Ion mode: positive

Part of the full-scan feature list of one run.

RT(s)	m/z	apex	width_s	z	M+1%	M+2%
978	682.320	1.0e2	5	-	-	-
978	643.297	9.9e1	6	-	-	-
978	663.309	9.2e1	6	-	-	-
978	693.293	7.9e1	5	-	-	-
978	670.285	7.9e1	8	-	-	-
978	724.303	5.3e1	8	-	-	-
978	1248.599	3.8e1	6	1	71	-
979	662.304	1.2e2	6	-	-	-
979	710.301	1.2e2	5	-	-	-
979	728.299	1.1e2	8	-	-	-
979	729.287	9.3e1	6	-	-	-
979	716.327	8.9e1	4	-	-	-
979	614.452	6.1e1	6	-	-	-
979	726.303	6.0e1	4	-	-	-
979	1277.560	4.8e1	6	-	-	-
979	273.127	4.8e1	6	-	-	-
979	1319.530	4.3e1	4	-	-	-
979	734.280	3.3e1	6	-	-	-
979	1265.563	3.2e1	3	-	-	-
979	1307.577	3.2e1	4	-	-	-
979	1311.588	3.0e1	5	-	-	-
979	595.263	1.3e2	6	1	45	-
979	717.288	1.3e2	9	-	-	-
979	1261.569	1.2e2	6	-	-	-
979	679.307	1.1e2	5	-	-	-
979	741.286	1.0e2	6	1	57	-
979	721.281	8.1e1	8	1	56	70
979	749.180	6.4e1	5	-	-	-
979	740.295	6.3e1	7	-	-	-
979	627.282	5.7e1	6	-	-	-
979	319.643	5.2e1	3	-	-	-
979	1248.579	5.1e1	6	1	54	-
979	713.184	4.3e1	4	-	-	-
979	1321.486	4.2e1	5	-	-	-
979	1243.554	4.2e1	6	-	-	-
979	1232.596	3.8e1	4	-	-	-
979	743.268	3.7e1	4	-	-	-
980	649.320	1.3e2	5	-	-	-
980	703.284	9.8e1	8	-	-	-
980	730.300	6.7e1	5	-	-	-
980	745.300	4.8e1	7	-	-	-
980	737.285	4.4e1	4	-	-	-
980	731.284	4.3e1	4	-	-	-
980	746.308	4.2e1	4	-	-	-
980	669.282	1.3e2	8	-	-	-
980	691.294	1.0e2	9	-	-	-
980	707.300	8.6e1	6	1	52	-
980	627.294	5.4e1	4	-	-	-
980	747.298	3.2e1	6	1	63	-
981	677.279	6.3e1	4	-	-	-
981	581.242	5.5e1	4	1	57	-
982	557.421	5.8e1	4	-	-	-
982	832.638	5.3e1	6	-	-	-
982	876.673	3.4e1	4	-	-	-
982	100.508	3.1e1	14	-	-	-
982	1018.473	3.1e1	6	-	-	-
982	1016.466	4.3e1	5	-	-	-
983	541.393	1.2e2	5	-	-	-
983	554.521	5.6e1	9	-	-	-
983	952.591	4.3e1	4	-	-	-
983	789.620	4.2e1	4	-	-	-
983	747.510	3.4e1	5	-	-	-
983	729.499	7.5e1	4	1	48	-
983	1017.466	7.4e1	5	-	-	-
983	542.404	4.5e1	4	-	-	-
983	953.608	3.7e1	3	-	-	-
983	940.589	3.6e1	4	-	-	-
984	716.571	9.6e1	11	1	53	-
984	820.475	8.4e1	7	-	-	-
984	461.326	8.1e1	6	1	34	-
984	905.492	7.5e1	6	-	-	-
984	954.613	4.9e1	4	-	-	-
984	111.019	4.5e1	10	-	-	-
984	882.466	3.4e1	4	-	-	-
984	645.399	3.1e1	5	-	-	-
984	501.361	1.3e2	5	-	-	-
984	865.457	6.1e1	4	-	-	-
984	826.450	3.0e1	6	-	-	-
985	900.536	1.3e2	6	1	51	-
985	860.504	1.0e2	6	1	53	19
985	788.610	8.4e1	6	-	-	-
985	865.469	5.2e1	8	-	-	-
985	854.482	5.0e1	5	-	-	-
985	637.285	1.1e2	6	-	-	-
985	629.275	9.3e1	9	1	45	-
985	144.983	5.6e1	13	-	-	-
985	825.432	5.4e1	5	-	-	-
985	821.478	4.7e1	8	-	-	-
985	859.438	3.4e1	6	-	-	-
985	650.269	3.3e1	4	-	-	-
986	744.588	8.9e1	3	1	47	-
986	685.276	4.1e1	7	-	-	-
986	841.397	3.1e1	3	-	-	-
987	749.532	3.3e1	6	-	-	-
988	391.283	4.5e1	6	-	-	-
988	188.958	3.8e1	4	-	-	-
988	106.908	9.8e1	36	-	-	-
988	700.563	8.9e1	6	-	-	-
989	933.593	3.9e1	4	-	-	-
989	701.558	3.7e1	4	-	-	-
